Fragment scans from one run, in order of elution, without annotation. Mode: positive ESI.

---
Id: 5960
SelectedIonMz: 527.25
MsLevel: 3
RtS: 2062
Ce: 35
mz: [137.5648, 209.2383, 249.1189, 290.8137, 317.4285, 365.1758, 390.1396, 407.6122, 422.7951, 464.7225, 479.3174, 510.4506, 517.3820, 518.2623]
ab: [71, 16, 20, 48, 33, 7, 17, 73, 68, 29, 77, 20, 100, 52]

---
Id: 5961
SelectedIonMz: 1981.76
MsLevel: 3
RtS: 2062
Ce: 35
mz: [1758.7068, 1835.6521, 1840.5073, 1845.2407, 1849.5083, 1878.6816, 1894.4656, 1897.8257, 1906.3630, 1914.8884, 1926.2737, 1930.8367, 1935.0837, 1936.8242, 1938.6812, 1939.5842, 1941.1697, 1944.5605, 1945.3059, 1949.2058, 1952.6030, 1953.5552, 1955.6921, 1958.0332, 1961.7039, 1964.1125, 1968.9873, 1972.9050, 1974.3220, 1977.0911]
ab: [3, 9, 3, 2, 5, 7, 4, 2, 3, 7, 4, 7, 2, 24, 19, 8, 3, 12, 25, 4, 14, 13, 4, 9, 8, 2, 100, 2, 39, 20]

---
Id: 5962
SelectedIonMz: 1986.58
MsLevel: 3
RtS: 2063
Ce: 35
mz: [985.9293, 1792.7808, 1796.5361, 1816.9766, 1872.8911, 1882.2717, 1891.8062, 1897.3711, 1899.9348, 1906.2563, 1906.9324, 1908.4155, 1913.2517, 1914.6926, 1917.5684, 1927.3259, 1935.7981, 1938.0134, 1939.8748, 1940.6277, 1946.2415, 1947.1169, 1951.5010, 1953.5161, 1955.7595, 1963.5120, 1965.9875, 1968.0935, 1971.4070, 1972.6355, 1973.8689, 1974.6111, 1978.4199, 1980.6384, 1983.1101, 1984.2683]
ab: [3, 3, 3, 10, 3, 4, 8, 5, 4, 27, 33, 5, 4, 32, 6, 4, 13, 8, 21, 25, 29, 9, 5, 27, 10, 28, 4, 8, 3, 40, 4, 27, 3, 100, 6, 9]

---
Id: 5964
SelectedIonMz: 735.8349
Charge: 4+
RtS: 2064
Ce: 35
mz: [503.5651, 512.4055, 557.0760, 558.0629, 662.5811, 671.9510, 678.5778, 691.9208, 692.6594, 697.9235, 699.1365, 705.2009, 707.0134, 709.6220, 710.6114, 714.3223, 724.6899, 777.7269, 778.4605, 820.6426, 858.6161, 865.5579, 871.2040, 906.2819, 907.0377, 908.0678, 913.9041, 915.2732, 916.0813, 1897.5411, 1914.2196, 1972.7877, 1976.0021, 1976.7543, 1994.5585, 1999.6078]
ab: [11, 10, 72, 7, 9, 16, 8, 27, 9, 11, 14, 27, 17, 25, 9, 36, 7, 22, 11, 10, 19, 10, 16, 22, 17, 18, 61, 100, 35, 7, 10, 9, 10, 7, 8, 16]

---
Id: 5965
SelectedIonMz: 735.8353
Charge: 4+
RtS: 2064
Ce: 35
mz: [512.4706, 547.9146, 557.1428, 621.8460, 672.0072, 676.1116, 691.9824, 692.7052, 699.6772, 705.1978, 706.5137, 707.3060, 709.6725, 713.9842, 714.7901, 723.4047, 727.3655, 771.9830, 777.8510, 790.9207, 858.4294, 859.2834, 870.9509, 906.4468, 907.1999, 908.2891, 913.8445, 914.9063, 915.6794, 916.7759, 1916.3436, 1980.0427, 1984.9501, 1987.9220, 1995.2362, 1998.6134]
ab: [33, 15, 91, 15, 20, 13, 55, 35, 17, 32, 30, 15, 47, 26, 26, 15, 20, 20, 50, 14, 40, 14, 13, 32, 31, 38, 100, 83, 87, 18, 13, 13, 58, 20, 57, 46]

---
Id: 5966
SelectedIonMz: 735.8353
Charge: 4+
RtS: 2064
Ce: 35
mz: [503.4272, 512.2758, 557.0250, 661.8637, 676.2515, 692.0655, 702.0182, 704.6624, 705.5107, 706.7441, 709.7306, 714.0856, 718.4822, 723.4028, 724.6531, 777.7543, 820.3831, 828.7036, 858.3477, 871.1808, 906.2556, 907.2441, 908.2180, 913.8879, 914.9697, 915.6772, 1904.0848, 1914.0172, 1951.9811, 1963.9984, 1968.5887, 1973.4108, 1975.2523, 1977.4618, 1992.2311, 1996.0134]
ab: [12, 14, 94, 19, 15, 79, 11, 21, 23, 29, 52, 38, 15, 12, 12, 41, 27, 12, 36, 14, 36, 21, 25, 99, 76, 100, 11, 18, 23, 17, 13, 15, 24, 18, 14, 15]

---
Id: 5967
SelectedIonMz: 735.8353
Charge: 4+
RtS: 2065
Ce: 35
mz: [503.7551, 512.7203, 547.9951, 556.9056, 557.5401, 621.9599, 691.9551, 692.7034, 700.0255, 705.5002, 706.8841, 709.3356, 710.0858, 714.0174, 714.8522, 723.0182, 727.6824, 777.8693, 791.3007, 820.4100, 821.2030, 858.4305, 871.1255, 872.0335, 906.5829, 907.9883, 913.7997, 915.1251, 916.2328, 1898.0422, 1908.3378, 1969.3552, 1976.2985, 1991.8300, 1997.9449, 1998.8253]
ab: [13, 11, 7, 33, 30, 9, 25, 17, 6, 14, 15, 19, 21, 14, 16, 8, 7, 26, 7, 8, 9, 22, 13, 6, 26, 20, 45, 100, 30, 9, 23, 6, 7, 7, 10, 11]

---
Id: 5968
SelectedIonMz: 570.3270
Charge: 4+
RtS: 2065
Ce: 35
mz: [446.0502, 459.3762, 478.1934, 483.8244, 498.7671, 507.3843, 517.4066, 544.4279, 545.4791, 557.2766, 561.8550, 633.6909, 668.8597, 676.8422, 684.2303, 690.7634, 702.2968, 705.7183, 711.7164, 717.6164, 718.3964, 781.5223, 798.6547, 799.4513, 816.3630, 825.2421, 881.8039, 1928.4628, 1943.8126, 1969.4100, 1970.5145, 1971.7141, 1972.8763, 1975.8800, 1988.1888, 1993.2689]
ab: [22, 15, 18, 42, 15, 23, 33, 15, 16, 15, 23, 30, 16, 55, 15, 23, 22, 23, 35, 84, 28, 44, 41, 14, 45, 56, 23, 19, 17, 100, 72, 30, 21, 15, 17, 45]

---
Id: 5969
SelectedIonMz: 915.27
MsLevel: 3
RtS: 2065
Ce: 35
mz: [310.0480, 351.1968, 493.9147, 575.2514, 579.4005, 594.1951, 611.1812, 615.7789, 723.0967, 731.0635, 733.6453, 740.3232, 751.4135, 753.4695, 778.4465, 782.4561, 787.4664, 808.5554, 824.4325, 831.7534, 833.5413, 838.7807, 847.4314, 848.7693, 857.4188, 858.1098, 862.4325, 863.0631, 869.4263, 872.0463, 884.2518, 889.8958, 897.5551, 898.5694, 906.2349, 907.0045]
ab: [2, 3, 5, 8, 2, 3, 11, 5, 11, 7, 5, 21, 13, 4, 5, 2, 6, 4, 5, 2, 2, 4, 3, 2, 25, 10, 10, 11, 9, 30, 25, 3, 24, 4, 100, 11]

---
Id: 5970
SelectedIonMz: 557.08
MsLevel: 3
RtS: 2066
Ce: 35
mz: [203.2325, 277.4296, 314.3243, 328.2214, 357.2622, 437.8528, 438.8687, 444.3222, 455.8829, 486.0312, 498.7482, 503.5766, 512.7434, 521.5671, 534.6097, 547.8735, 548.5733]
ab: [6, 2, 5, 7, 6, 14, 3, 3, 7, 8, 74, 100, 56, 4, 10, 64, 17]

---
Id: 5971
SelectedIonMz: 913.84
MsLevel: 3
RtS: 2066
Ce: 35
mz: [356.2414, 434.3164, 478.3135, 513.3078, 514.3568, 595.8123, 612.3599, 653.4176, 671.3178, 723.2492, 740.7487, 742.3611, 753.0706, 783.4053, 785.7762, 794.3699, 819.4715, 821.4246, 822.9421, 842.2091, 865.2209, 868.3362, 870.7258, 871.4456, 875.7346, 878.8762, 884.8640, 885.6111, 896.9551, 906.0045]
ab: [2, 4, 5, 3, 4, 5, 4, 2, 6, 6, 5, 6, 3, 12, 11, 9, 9, 5, 6, 26, 16, 5, 16, 100, 10, 14, 25, 6, 5, 14]

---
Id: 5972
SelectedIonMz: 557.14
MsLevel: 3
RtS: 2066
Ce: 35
mz: [203.2120, 269.2349, 331.4628, 447.7890, 451.9653, 456.0003, 483.4281, 489.7398, 492.6987, 494.8809, 495.6092, 498.4911, 499.3743, 503.4412, 504.3267, 512.2986, 512.9212, 513.6208, 524.9570, 531.0690, 533.0852, 538.9817, 547.7743, 548.6819]
ab: [3, 2, 6, 7, 2, 4, 10, 12, 3, 31, 7, 18, 3, 67, 8, 100, 66, 4, 5, 3, 5, 7, 56, 28]

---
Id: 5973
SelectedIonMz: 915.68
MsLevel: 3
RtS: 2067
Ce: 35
mz: [369.3115, 372.4648, 465.3085, 466.3311, 483.4584, 526.5139, 585.0152, 610.9760, 612.4469, 665.4995, 697.2515, 706.4478, 722.4990, 723.4009, 733.3574, 740.3793, 751.5169, 796.0754, 829.4315, 839.0606, 849.2209, 852.8266, 855.4756, 856.5428, 858.2300, 862.5161, 864.3787, 868.8355, 871.6603, 883.8622, 884.8931, 897.3245, 897.9849, 898.6731, 906.0491, 906.7318]
ab: [8, 10, 6, 7, 11, 8, 16, 7, 18, 9, 11, 22, 17, 7, 22, 27, 18, 6, 7, 7, 20, 6, 13, 6, 15, 16, 23, 17, 42, 32, 31, 42, 21, 12, 100, 49]

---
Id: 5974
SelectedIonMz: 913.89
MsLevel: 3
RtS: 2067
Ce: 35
mz: [257.9536, 449.0762, 465.1052, 483.4995, 602.3403, 611.3754, 641.8753, 664.5756, 687.9055, 740.5724, 741.7451, 752.8837, 782.6237, 791.2176, 797.8996, 828.5331, 831.2772, 832.6995, 833.6074, 836.0577, 842.1237, 842.8006, 847.0315, 859.5419, 865.2792, 870.9185, 871.6650, 872.8951, 875.4239, 878.7917, 879.5771, 885.2036, 892.2125]
ab: [10, 2, 7, 5, 3, 4, 23, 11, 16, 10, 7, 9, 32, 18, 25, 16, 12, 24, 9, 10, 15, 3, 12, 27, 44, 100, 60, 6, 17, 24, 16, 15, 3]

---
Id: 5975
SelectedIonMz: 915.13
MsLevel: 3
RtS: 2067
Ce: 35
mz: [449.2170, 475.2195, 536.2463, 611.4529, 630.1321, 674.0149, 678.5176, 723.2768, 730.9651, 733.1122, 734.4970, 740.5555, 741.4276, 795.5193, 804.6340, 829.8135, 832.7453, 833.4750, 836.9824, 845.7322, 846.3917, 850.0901, 851.3089, 855.1862, 857.5767, 858.3906, 862.9647, 869.4437, 871.7333, 884.0181, 888.5510, 893.6205, 897.7241, 905.9511, 906.6230, 908.1340]
ab: [7, 10, 6, 15, 6, 6, 13, 5, 9, 7, 5, 6, 8, 6, 6, 13, 11, 7, 17, 17, 8, 12, 7, 8, 8, 6, 37, 6, 100, 18, 7, 6, 11, 16, 9, 13]

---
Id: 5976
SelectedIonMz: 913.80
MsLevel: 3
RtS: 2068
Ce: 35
mz: [315.9393, 480.4128, 523.8559, 549.4751, 576.0983, 580.2971, 594.3939, 595.0468, 611.2986, 711.9567, 718.5734, 722.4480, 723.1979, 741.3406, 747.0724, 751.5386, 764.4144, 782.6667, 822.3571, 828.7875, 851.7168, 857.4219, 866.3874, 870.9506, 871.9075, 872.5655, 885.2313, 899.2126, 902.1719, 909.6514]
ab: [6, 11, 21, 5, 13, 13, 2, 11, 11, 41, 8, 5, 11, 11, 6, 13, 5, 31, 24, 10, 15, 33, 19, 86, 100, 35, 74, 2, 35, 7]

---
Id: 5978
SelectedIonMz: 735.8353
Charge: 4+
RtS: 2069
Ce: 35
mz: [503.6843, 512.5469, 547.9597, 557.0569, 671.8094, 676.0661, 692.1237, 698.4522, 699.3689, 705.3120, 706.2972, 706.9741, 709.5418, 710.7902, 714.0767, 714.8416, 723.3701, 771.8982, 777.8485, 778.7391, 814.7651, 820.1943, 829.3826, 858.2171, 858.9821, 870.9599, 871.7783, 906.3799, 907.0647, 907.8823, 908.5226, 913.9434, 915.2192, 916.1821, 1971.3605, 1998.9816]
ab: [18, 14, 9, 85, 13, 8, 26, 9, 12, 23, 11, 17, 35, 13, 30, 14, 9, 12, 24, 10, 11, 11, 8, 13, 12, 14, 8, 23, 15, 26, 11, 76, 100, 23, 10, 8]

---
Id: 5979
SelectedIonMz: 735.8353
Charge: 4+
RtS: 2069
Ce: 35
mz: [503.6723, 512.5579, 547.9318, 557.0851, 662.3216, 672.0264, 676.6206, 692.2223, 705.1408, 707.1216, 709.6564, 710.6000, 714.2892, 718.2953, 777.7568, 785.0463, 820.3864, 858.3464, 858.9693, 871.0563, 906.6350, 907.9568, 910.6179, 913.8289, 914.9026, 915.7142, 916.5163, 1897.5304, 1942.5671, 1943.3337, 1949.5292, 1953.8815, 1975.9871, 1983.8334, 1984.8507, 1992.8217]
ab: [19, 27, 12, 85, 12, 14, 13, 52, 42, 24, 45, 17, 58, 12, 41, 16, 24, 27, 19, 22, 33, 45, 13, 100, 96, 91, 19, 18, 13, 65, 62, 25, 22, 19, 21, 33]

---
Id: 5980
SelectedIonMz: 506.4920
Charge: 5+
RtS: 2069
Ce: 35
mz: [334.1767, 343.0412, 459.3356, 477.1332, 480.5284, 484.3384, 496.2884, 497.3695, 518.7206, 561.7299, 585.2034, 589.7236, 591.8658, 596.0318, 600.3467, 604.9860, 607.1220, 609.6989, 611.5832, 614.0104, 616.0797, 616.9297, 658.4409, 659.0451, 691.3585, 1828.2039, 1879.5338, 1936.8414, 1948.0968, 1954.3522, 1955.6869, 1959.4078, 1970.2943, 1980.2721, 1988.5424, 1991.2279]
ab: [13, 8, 14, 9, 9, 7, 35, 7, 30, 12, 12, 100, 7, 21, 14, 16, 13, 27, 41, 55, 81, 12, 8, 14, 9, 9, 7, 8, 14, 9, 6, 9, 11, 13, 7, 8]

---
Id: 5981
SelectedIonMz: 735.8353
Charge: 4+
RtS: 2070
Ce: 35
mz: [503.4802, 512.4971, 548.1967, 557.0966, 621.7907, 671.5507, 676.1845, 692.0455, 699.1480, 705.1883, 706.1607, 706.9825, 709.6827, 710.5864, 713.9442, 714.6027, 718.3223, 723.1287, 771.6632, 777.7275, 790.8013, 814.6461, 820.4886, 858.3185, 871.3786, 906.2318, 907.3237, 908.2985, 913.8588, 915.2009, 916.0711, 1944.8416, 1960.5211, 1976.5245, 1982.5455, 1998.9412]
ab: [11, 10, 10, 49, 9, 9, 10, 46, 11, 17, 8, 15, 25, 11, 23, 19, 8, 14, 9, 28, 10, 8, 15, 16, 9, 22, 20, 8, 48, 100, 13, 15, 16, 10, 22, 32]

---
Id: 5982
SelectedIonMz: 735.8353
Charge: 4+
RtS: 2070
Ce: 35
mz: [503.4351, 512.6404, 556.8912, 557.6691, 611.2452, 671.8964, 692.0684, 693.1109, 699.3677, 705.2269, 706.3568, 707.0714, 709.5444, 710.4182, 714.2302, 723.2363, 724.5767, 747.8749, 772.2672, 777.6758, 778.2764, 790.9573, 820.1649, 820.7663, 858.7055, 906.5152, 908.1218, 913.8388, 914.9016, 915.5609, 1922.7792, 1954.7440, 1979.7716, 1993.6158, 1997.2482, 1998.8396]
ab: [9, 11, 44, 49, 11, 9, 64, 15, 13, 25, 18, 28, 44, 18, 41, 12, 9, 10, 11, 20, 10, 12, 9, 9, 32, 33, 34, 84, 45, 100, 27, 19, 9, 15, 29, 18]

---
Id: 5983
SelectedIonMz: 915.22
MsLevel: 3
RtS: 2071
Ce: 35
mz: [500.2873, 611.2722, 655.9398, 674.0447, 718.5432, 722.2979, 740.4001, 741.2227, 742.6144, 751.3881, 752.5737, 777.4362, 787.0340, 802.4530, 822.5272, 832.7597, 839.2492, 847.2542, 847.8682, 849.1221, 855.1784, 857.5571, 862.7102, 863.6382, 871.6739, 875.8835, 884.0594, 884.8501, 888.8801, 891.1323, 893.1410, 897.4469, 898.1149, 899.5165, 906.3719, 907.2281]
ab: [6, 19, 6, 9, 6, 6, 43, 8, 14, 26, 15, 7, 10, 11, 20, 8, 10, 7, 8, 24, 13, 14, 63, 19, 31, 9, 33, 13, 11, 9, 7, 18, 25, 7, 100, 8]

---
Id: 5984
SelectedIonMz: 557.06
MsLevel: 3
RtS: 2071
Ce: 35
mz: [203.0503, 312.2147, 331.1062, 334.6646, 492.3057, 499.0986, 503.3560, 504.3662, 512.7430, 513.9854, 534.3598, 547.8791, 548.6289]
ab: [8, 11, 9, 3, 73, 30, 9, 8, 100, 9, 5, 23, 18]

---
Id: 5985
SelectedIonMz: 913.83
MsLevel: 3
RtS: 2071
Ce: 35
mz: [275.4679, 374.2894, 448.3574, 483.4869, 636.6575, 674.2003, 736.5170, 740.4628, 741.5084, 782.3848, 786.3354, 794.6212, 819.7169, 834.0009, 846.5286, 851.5661, 865.6127, 866.2668, 871.1444, 872.6785, 884.7759, 885.6083, 897.7231, 902.4379]
ab: [3, 6, 3, 2, 2, 8, 3, 8, 3, 10, 10, 23, 18, 6, 5, 5, 37, 4, 100, 4, 18, 13, 6, 3]

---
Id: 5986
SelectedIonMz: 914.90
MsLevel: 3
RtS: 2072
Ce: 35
mz: [303.2815, 566.5245, 578.3802, 591.4713, 611.4249, 623.1976, 654.9199, 655.9102, 718.0597, 723.3640, 733.4010, 735.2940, 739.2134, 740.2576, 755.3899, 764.5194, 781.8095, 782.7929, 785.1387, 795.0049, 808.1379, 827.0775, 842.1729, 851.4639, 856.5432, 868.4156, 871.5812, 872.2286, 879.6758, 884.3715, 885.1713, 887.6887, 892.7877, 897.4982, 901.2988, 906.0945]
ab: [8, 9, 15, 12, 29, 11, 10, 18, 9, 18, 15, 10, 12, 32, 14, 16, 10, 11, 12, 22, 9, 28, 14, 11, 36, 13, 100, 32, 28, 92, 45, 7, 7, 38, 20, 24]

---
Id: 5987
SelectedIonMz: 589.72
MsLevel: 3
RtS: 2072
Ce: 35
mz: [197.1875, 222.9771, 226.1952, 231.2417, 251.0784, 252.3636, 270.1752, 332.2436, 339.1394, 397.4826, 507.0843, 507.8922, 510.5589, 511.8412, 515.7776, 526.3185, 533.4559, 546.2230, 552.4124, 553.0726, 553.7657, 557.2073, 561.1557, 561.7751, 580.6718]
ab: [2, 21, 3, 5, 6, 5, 2, 4, 5, 6, 9, 16, 12, 3, 34, 18, 7, 27, 98, 19, 2, 14, 11, 100, 21]

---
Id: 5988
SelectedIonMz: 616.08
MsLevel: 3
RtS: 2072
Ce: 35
mz: [216.1139, 217.2661, 231.1476, 240.2513, 250.9892, 269.3669, 309.8395, 330.4197, 364.4163, 366.2474, 372.0604, 383.2777, 384.5292, 452.0303, 474.4702, 476.6731, 480.0720, 484.3948, 485.5563, 490.7462, 491.3782, 508.1649, 540.0807, 544.3649, 555.5103, 560.4676, 566.3345, 567.1188, 569.4808, 572.5865, 574.7109, 578.4109, 583.2430, 597.5659, 598.5888, 604.1005]
ab: [4, 3, 8, 6, 4, 9, 3, 3, 5, 8, 7, 7, 11, 7, 20, 5, 6, 10, 6, 4, 4, 8, 19, 24, 6, 7, 52, 22, 5, 32, 7, 100, 6, 3, 15, 26]

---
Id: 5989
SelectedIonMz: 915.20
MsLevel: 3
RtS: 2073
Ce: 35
mz: [306.1017, 337.2251, 559.6613, 611.3362, 636.1474, 665.0033, 671.2178, 723.2536, 731.3486, 733.4911, 740.4254, 741.3111, 751.2087, 786.1918, 803.0546, 846.4631, 855.9211, 858.7188, 863.0084, 866.5821, 884.0597, 884.6643, 897.3156, 898.1616, 905.9409, 906.6799]
ab: [8, 5, 17, 21, 2, 11, 13, 5, 23, 11, 7, 15, 4, 4, 4, 24, 25, 17, 5, 3, 25, 2, 48, 10, 100, 14]

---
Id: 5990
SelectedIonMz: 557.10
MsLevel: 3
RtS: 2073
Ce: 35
mz: [447.5823, 491.3196, 503.4807, 504.0941, 512.5755, 530.8228, 539.0146, 547.8948, 549.5782]
ab: [39, 18, 57, 17, 100, 24, 32, 76, 6]

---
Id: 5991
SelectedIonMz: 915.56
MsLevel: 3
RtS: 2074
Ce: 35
mz: [338.2416, 368.6458, 465.4460, 466.3365, 495.2081, 508.5302, 536.9452, 576.0239, 593.1475, 601.3877, 611.2783, 612.4051, 642.2881, 656.0298, 690.3190, 721.9434, 724.3497, 740.3489, 751.8627, 753.7036, 793.9229, 838.5709, 846.7274, 847.6758, 852.3528, 854.8961, 857.3671, 858.0410, 862.7881, 868.3884, 871.7453, 878.9937, 884.2188, 897.1149, 898.0057, 906.2626]
ab: [8, 9, 6, 16, 6, 30, 13, 6, 5, 16, 14, 12, 13, 12, 12, 31, 16, 15, 16, 6, 21, 54, 5, 13, 21, 41, 23, 9, 28, 34, 24, 16, 22, 27, 36, 100]

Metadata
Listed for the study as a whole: food metagenome, blank sample
Acquired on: LTQ-FT (Thermo Fisher Scientific)
Run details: organism: food metagenome; food: Liquid milk
Title: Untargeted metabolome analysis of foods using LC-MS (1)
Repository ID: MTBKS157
